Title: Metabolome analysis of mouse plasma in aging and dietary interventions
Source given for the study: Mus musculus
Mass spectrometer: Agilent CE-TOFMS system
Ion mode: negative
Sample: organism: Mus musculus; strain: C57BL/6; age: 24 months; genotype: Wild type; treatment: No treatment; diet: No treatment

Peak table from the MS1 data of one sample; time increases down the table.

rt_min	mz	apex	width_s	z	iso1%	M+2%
10.19	61.168	2.5e3	5	-	-	-
10.19	118.250	2.1e3	5	-	-	-
10.19	94.991	1.9e3	15	-	-	-
10.20	120.174	7.8e3	6	-	-	-
10.20	121.330	2.2e3	5	-	-	-
10.20	118.453	1.9e3	5	-	-	-
10.21	60.185	6.9e3	43	-	-	-
10.21	58.563	3.4e3	4	-	-	-
10.21	118.490	2.0e3	10	-	-	-
10.22	120.422	4.5e3	9	-	-	-
10.22	120.869	2.8e3	3	-	-	-
10.22	58.450	1.5e3	8	-	-	-
10.23	59.951	7.9e3	7	-	-	-
10.23	118.553	1.8e3	4	-	-	-
10.23	61.638	1.7e3	5	-	-	-
10.23	194.984	1.6e3	7	-	-	-
10.24	118.648	1.8e3	5	-	-	-
10.25	92.148	8.9e3	12	-	-	-
10.25	120.244	6.0e3	4	-	-	-
10.25	61.090	3.2e3	11	-	-	-
10.29	120.576	3.7e3	6	-	-	-
10.29	682.021	1.9e3	26	-	-	-
10.30	210.010	9.2e3	5	-	-	-
10.30	165.015	5.2e3	5	-	-	-
10.30	104.001	2.3e3	5	-	-	-
10.30	421.033	1.9e3	4	-	-	-
10.31	60.149	7.6e3	5	-	-	-
10.31	60.167	7.0e3	33	-	-	-
10.31	124.041	2.0e3	5	-	-	-
10.31	61.747	1.6e3	3	-	-	-
10.32	119.931	7.4e3	7	-	-	-
10.32	61.291	2.1e3	3	-	-	-
10.32	106.019	1.6e3	5	-	-	-
10.33	120.174	7.6e3	4	-	-	-
10.33	58.821	4.5e3	3	-	-	-
10.33	58.901	4.2e3	7	-	-	-
10.34	119.696	1.2e4	7	-	-	-
10.34	119.976	7.2e3	8	-	-	-
10.34	60.628	3.5e3	5	-	-	-
10.34	118.680	1.9e3	10	-	-	-
10.34	121.876	1.4e3	5	-	-	-
10.35	99.008	8.2e3	3	-	-	-
10.35	113.026	2.0e3	3	-	-	-
10.35	118.515	1.9e3	7	-	-	-
10.36	118.807	1.7e3	7	-	-	-
10.36	61.775	1.5e3	5	-	-	-
10.38	194.989	1.7e3	19	-	-	-
10.39	58.915	4.6e3	6	-	-	-
10.39	118.060	2.1e3	5	-	-	-
10.39	118.560	1.9e3	7	-	-	-
10.40	121.497	1.8e3	7	-	-	-
10.41	152.060	2.2e3	60	-	-	-
10.41	61.715	1.5e3	4	-	-	-
10.41	150.045	1.4e3	3	-	-	-
10.42	58.599	3.5e3	5	-	-	-
10.42	61.601	1.7e3	3	-	-	-
10.43	121.536	1.8e3	7	-	-	-
10.43	91.037	1.6e3	6	-	-	-
10.44	134.044	2.6e3	114	-	-	-
10.44	61.159	2.4e3	6	-	-	-
10.44	123.994	2.1e3	5	-	-	-
10.44	137.048	2.0e3	9	-	-	-
10.45	118.263	2.1e3	3	-	-	-
10.45	61.710	1.6e3	11	-	-	-
10.45	92.594	1.6e3	8	-	-	-
10.46	59.761	1.1e4	5	-	-	-
10.46	120.174	7.6e3	6	-	-	-
10.46	60.293	5.7e3	7	-	-	-
10.46	58.803	4.1e3	3	-	-	-
10.46	121.138	3.0e3	9	-	-	-
10.46	62.025	2.3e3	5	-	-	-
10.46	118.224	2.0e3	6	-	-	-
10.46	77.024	1.7e3	37	-	-	-
10.46	121.818	1.6e3	9	-	-	-
10.48	118.187	2.1e3	5	-	-	-
10.49	58.942	4.9e3	6	-	-	-
10.49	121.947	1.5e3	8	-	-	-
10.50	60.719	3.1e3	5	-	-	-
10.50	94.989	1.8e3	22	-	-	-
10.52	119.989	6.5e3	5	-	-	-
10.52	61.090	3.4e3	6	-	-	-
10.53	60.122	8.7e3	7	-	-	-
10.53	92.336	2.8e3	6	-	-	-
10.53	61.164	2.5e3	5	-	-	-
10.54	58.968	4.6e3	7	-	-	-
10.55	60.221	6.1e3	5	-	-	-
10.55	120.844	2.9e3	3	-	-	-
10.55	137.044	2.1e3	9	-	-	-
10.55	121.638	1.7e3	7	-	-	-
10.55	89.022	1.5e3	16	-	-	-
10.56	61.752	1.6e3	9	-	-	-
10.59	61.245	2.2e3	3	-	-	-
10.59	106.022	1.9e3	35	-	-	-
10.60	60.388	4.9e3	5	-	-	-
10.60	120.601	3.5e3	7	-	-	-
10.60	152.065	2.0e3	9	-	-	-
10.60	121.805	1.6e3	5	-	-	-
10.62	58.942	4.7e3	5	-	-	-
10.62	60.506	4.1e3	7	-	-	-
10.63	60.113	9.0e3	6	-	-	-
10.65	121.407	2.0e3	6	-	-	-
10.67	120.174	7.8e3	9	-	-	-
10.67	61.091	3.3e3	11	-	-	-
10.67	61.483	1.9e3	6	-	-	-
10.69	60.185	6.9e3	13	-	-	-
10.69	61.182	2.3e3	10	-	-	-
10.69	61.583	1.8e3	5	-	-	-
10.69	118.870	1.7e3	5	-	-	-
10.69	61.779	1.5e3	4	-	-	-
10.70	118.788	1.7e3	4	-	-	-
10.71	60.339	5.2e3	6	-	-	-
10.71	61.555	1.8e3	13	-	-	-
10.71	118.896	1.6e3	9	-	-	-
10.72	60.089	1.0e4	7	-	-	-
10.72	92.134	9.5e3	6	-	-	-
10.72	60.221	6.2e3	5	-	-	-
10.72	120.588	3.7e3	8	-	-	-
10.73	92.163	4.9e3	6	-	-	-
10.73	92.376	2.5e3	5	-	-	-
10.74	118.972	1.7e3	8	-	-	-
10.74	121.831	1.5e3	5	-	-	-
10.75	119.835	9.0e3	8	-	-	-
10.75	118.187	2.1e3	5	-	-	-
10.75	73.030	1.7e3	61	-	-	-
10.78	60.130	8.6e3	6	-	-	-
10.78	120.742	3.0e3	6	-	-	-
10.78	60.891	2.6e3	5	-	-	-
10.79	92.237	3.8e3	5	-	-	-
10.80	119.899	8.0e3	5	-	-	-
10.80	120.563	3.7e3	3	-	-	-
10.80	60.664	3.4e3	7	-	-	-
10.80	61.401	2.0e3	7	-	-	-
10.81	91.035	2.1e3	10	-	-	-
10.81	118.338	2.0e3	11	-	-	-
10.82	194.984	1.9e3	31	-	-	-
10.82	92.550	1.7e3	9	-	-	-
10.83	58.608	3.8e3	7	-	-	-
10.83	120.870	2.7e3	5	-	-	-
10.84	59.784	1.1e4	5	-	-	-
10.84	60.275	5.6e3	4	-	-	-
10.84	144.997	1.8e3	48	-	-	-
10.85	58.942	5.0e3	7	-	-	-
10.85	92.192	4.2e3	36	-	-	-
10.85	92.214	4.0e3	18	-	-	-
10.87	61.173	2.4e3	8	-	-	-
10.88	59.870	8.9e3	6	-	-	-
10.88	120.244	5.9e3	4	-	-	-
10.88	124.036	2.3e3	11	-	-	-
10.88	123.990	2.2e3	9	-	-	-
10.88	121.535	1.9e3	8	-	-	-
10.88	61.656	1.7e3	3	-	-	-
10.89	58.803	4.3e3	7	-	-	-
10.90	152.064	1.9e3	5	-	-	-
10.90	61.519	1.7e3	5	-	-	-
10.91	62.032	2.5e3	10	-	-	-
10.92	61.113	2.7e3	6	-	-	-
10.92	118.376	1.9e3	7	-	-	-
10.92	92.482	1.9e3	8	-	-	-
10.92	121.702	1.6e3	3	-	-	-
10.93	59.941	7.8e3	5	-	-	-
10.94	118.680	1.9e3	6	-	-	-
10.94	61.441	1.8e3	5	-	-	-
10.95	60.293	5.6e3	6	-	-	-
10.95	60.719	3.2e3	6	-	-	-
10.95	118.149	2.1e3	5	-	-	-
10.97	120.761	3.1e3	6	-	-	-
10.97	61.145	2.5e3	7	-	-	-
10.97	121.356	2.0e3	5	-	-	-
10.98	60.185	7.0e3	12	-	-	-
10.98	118.010	1.8e3	5	-	-	-
10.98	121.734	1.5e3	6	-	-	-
10.99	58.938	4.5e3	6	-	-	-
10.99	137.048	1.7e3	5	-	-	-
11.00	119.804	9.0e3	5	-	-	-
11.00	96.974	2.2e3	55	-	-	-
11.00	94.992	1.6e3	25	-	-	-
11.00	61.601	1.6e3	6	-	-	-
11.01	60.673	3.3e3	5	-	-	-
11.01	61.546	1.7e3	5	-	-	-
11.02	60.167	7.2e3	4	-	-	-
11.02	60.782	2.9e3	6	-	-	-
11.02	61.273	2.2e3	5	-	-	-
11.02	124.036	2.1e3	5	-	-	-
11.03	118.262	2.2e3	7	-	-	-
11.04	61.364	2.1e3	3	-	-	-
11.04	118.515	2.0e3	7	-	-	-
11.05	59.730	1.2e4	6	-	-	-
11.07	61.149	2.7e3	5	-	-	-
11.07	60.955	2.5e3	7	-	-	-
11.07	61.414	2.0e3	7	-	-	-
11.08	294.982	1.6e3	114	-	-	-
11.10	92.148	8.9e3	9	-	-	-
11.10	60.610	3.7e3	6	-	-	-
11.10	92.404	2.3e3	13	-	-	-
11.11	60.149	7.2e3	5	-	-	-
11.12	60.275	5.6e3	17	-	-	-
11.12	61.227	2.4e3	9	-	-	-
11.13	119.938	7.3e3	5	-	-	-
11.14	106.022	1.8e3	39	-	-	-
11.15	59.955	7.5e3	5	-	-	-
